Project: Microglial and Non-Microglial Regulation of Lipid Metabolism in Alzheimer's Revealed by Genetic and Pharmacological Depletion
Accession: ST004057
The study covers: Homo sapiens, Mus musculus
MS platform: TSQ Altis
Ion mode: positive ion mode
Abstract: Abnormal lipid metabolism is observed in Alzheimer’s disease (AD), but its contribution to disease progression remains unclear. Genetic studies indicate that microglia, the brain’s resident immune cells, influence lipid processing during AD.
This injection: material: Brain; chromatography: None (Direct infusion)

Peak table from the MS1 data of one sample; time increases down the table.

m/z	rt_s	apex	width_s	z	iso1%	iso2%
979.7	37	2.9e5	4	-	-	-
933.1	37	3.5e5	8	-	-	-
950.4	37	3.3e5	7	-	-	-
975.6	37	3.2e5	12	-	-	-
917.3	37	3.0e5	12	-	-	-
985.6	38	2.9e5	5	-	-	-
989.3	38	2.8e5	5	-	-	-
857.3	39	3.5e5	5	-	-	-
993.8	39	3.4e5	8	-	-	-
978.6	39	3.2e5	8	-	-	-
886.9	39	3.2e5	10	-	-	-
984.9	40	3.1e5	10	-	-	-
986.8	40	3.0e5	7	-	-	-
674.0	40	2.7e5	3	-	-	-
719.9	40	2.4e5	3	-	-	-
883.8	41	3.5e5	14	-	-	-
891.3	41	3.2e5	2	-	-	-
839.2	41	3.5e5	6	-	-	-
973.9	41	3.4e5	3	-	-	-
995.5	42	3.5e5	30	-	-	-
993.0	42	3.0e5	11	-	-	-
983.2	42	2.9e5	4	-	-	-
908.3	42	2.9e5	3	-	-	-
966.0	43	3.4e5	13	-	-	-
873.3	43	3.3e5	7	-	-	-
877.1	43	3.1e5	3	-	-	-
990.8	44	3.4e5	9	1	88	-
934.1	44	3.3e5	3	-	-	-
961.6	45	3.4e5	6	-	-	-
975.5	45	3.0e5	17	-	-	-
977.8	45	3.5e5	9	-	-	-
999.0	45	3.5e5	8	-	-	-
905.9	45	3.4e5	7	-	-	-
820.1	46	3.2e5	5	-	-	-
991.5	46	3.0e5	6	-	-	-
570.8	46	3.5e5	4	-	-	-
968.9	46	3.4e5	2	-	-	-
708.0	47	3.3e5	4	-	-	-
956.8	47	2.9e5	8	-	-	-
828.9	47	3.4e5	8	-	-	-
